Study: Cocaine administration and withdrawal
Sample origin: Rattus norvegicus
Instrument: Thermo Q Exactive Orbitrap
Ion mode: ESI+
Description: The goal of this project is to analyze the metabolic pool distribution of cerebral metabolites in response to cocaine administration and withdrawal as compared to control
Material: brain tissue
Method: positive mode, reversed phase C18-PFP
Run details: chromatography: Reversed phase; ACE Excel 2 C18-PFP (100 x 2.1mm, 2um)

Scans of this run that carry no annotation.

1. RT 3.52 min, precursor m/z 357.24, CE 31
340.19 100
348.62 94

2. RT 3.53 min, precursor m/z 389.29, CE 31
313.21 100
371.27 80
325.24 46
372.25 19
314.25 18
343.23 17
312.41 15
370.39 12
326.25 12
324.50 10
342.38 5

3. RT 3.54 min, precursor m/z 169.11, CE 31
151.11 100
150.09 83
137.01 13
141.12 13

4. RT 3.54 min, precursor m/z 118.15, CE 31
72.08 100

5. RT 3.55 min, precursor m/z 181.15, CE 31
134.13 100
133.11 56
148.99 26
135.09 25
163.07 5

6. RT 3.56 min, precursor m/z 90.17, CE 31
62.00 100
72.12 77
61.22 20
90.07 5
60.50 5

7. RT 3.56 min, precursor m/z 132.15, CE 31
86.12 100

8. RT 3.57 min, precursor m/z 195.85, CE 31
164.00 100
163.32 13
178.06 7
177.14 5

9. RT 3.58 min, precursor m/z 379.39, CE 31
370.67 100
362.22 64

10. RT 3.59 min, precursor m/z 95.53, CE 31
67.15 100
63.05 17
95.34 13
68.26 13

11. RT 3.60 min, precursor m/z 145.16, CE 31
85.09 100
127.06 51
86.09 7
103.10 6
101.02 5

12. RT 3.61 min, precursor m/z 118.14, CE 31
72.14 100

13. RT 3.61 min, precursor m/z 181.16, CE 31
134.15 100
133.17 58
149.00 28
135.12 22
163.08 4

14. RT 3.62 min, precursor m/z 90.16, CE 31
62.00 100
72.10 88
60.96 17
59.94 6

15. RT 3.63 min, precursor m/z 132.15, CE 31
86.14 100

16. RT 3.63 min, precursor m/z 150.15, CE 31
123.07 100
132.07 98
131.07 79
107.18 52
133.10 41
122.13 26
120.97 26
150.15 20
130.09 11
104.17 5

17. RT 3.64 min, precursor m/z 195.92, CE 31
163.95 100
178.02 9

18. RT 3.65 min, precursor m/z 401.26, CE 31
392.68 100
384.22 99

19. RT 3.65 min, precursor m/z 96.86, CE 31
69.17 100
79.06 99
55.18 88
96.79 11
68.23 6
67.30 5

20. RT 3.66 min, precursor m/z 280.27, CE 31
234.21 100
235.24 18
236.18 7
207.23 6
219.23 5

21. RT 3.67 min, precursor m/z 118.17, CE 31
72.08 100

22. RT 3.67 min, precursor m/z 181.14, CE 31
134.11 100
133.14 62
135.09 25
148.99 13

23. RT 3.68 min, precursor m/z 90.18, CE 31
72.13 100
62.00 85
61.22 16
60.43 13

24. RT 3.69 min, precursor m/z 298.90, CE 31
150.11 100

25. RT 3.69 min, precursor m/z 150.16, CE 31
132.15 100
131.11 93
150.08 21
122.16 16
133.09 15
130.08 14
123.23 9

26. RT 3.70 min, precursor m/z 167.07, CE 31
134.91 100
120.09 94
150.11 57
149.08 44
121.09 22
138.11 13
123.05 10
139.18 10
148.34 9
107.15 6
125.17 5
152.91 4

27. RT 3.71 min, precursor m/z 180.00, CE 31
161.11 100
134.14 63
133.14 62
163.10 34
162.15 30
121.16 18
119.07 15
135.16 13
132.09 12
151.04 8
59.13 6
120.28 5
122.16 5
152.14 4

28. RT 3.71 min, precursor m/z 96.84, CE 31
79.16 100
55.09 79
69.13 75
68.17 14
67.08 12

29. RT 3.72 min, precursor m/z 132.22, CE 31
86.11 100

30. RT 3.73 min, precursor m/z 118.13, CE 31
72.23 100

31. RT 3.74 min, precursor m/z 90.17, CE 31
72.12 100
61.55 65
62.17 63
60.46 21
90.09 5
58.17 5

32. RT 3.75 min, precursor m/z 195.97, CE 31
163.94 100
150.10 7
178.07 6
167.10 6
177.04 4

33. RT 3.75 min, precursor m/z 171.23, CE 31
89.06 100
72.09 12
152.10 6
153.06 6

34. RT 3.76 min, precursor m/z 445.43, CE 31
428.31 100
436.69 59
251.55 7
273.55 6
295.48 6
229.60 4

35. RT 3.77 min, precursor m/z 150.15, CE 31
132.10 100
123.09 90
131.08 78
133.14 38
121.07 24
150.15 20
122.09 18
130.14 11
107.08 8
104.05 7

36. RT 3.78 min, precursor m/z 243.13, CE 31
172.12 100
198.13 76
200.08 75
225.91 32
243.13 17
216.14 17
199.32 16
173.16 13
201.08 10

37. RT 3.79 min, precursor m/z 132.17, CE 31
86.11 100

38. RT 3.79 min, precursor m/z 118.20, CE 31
72.11 100

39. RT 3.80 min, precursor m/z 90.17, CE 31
61.93 100
72.13 87
60.97 21
90.14 10

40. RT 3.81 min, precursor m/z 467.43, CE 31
450.33 100
458.68 45
273.62 13
251.74 9
229.47 7
295.77 6
449.63 6
317.69 6
414.67 5
436.90 5
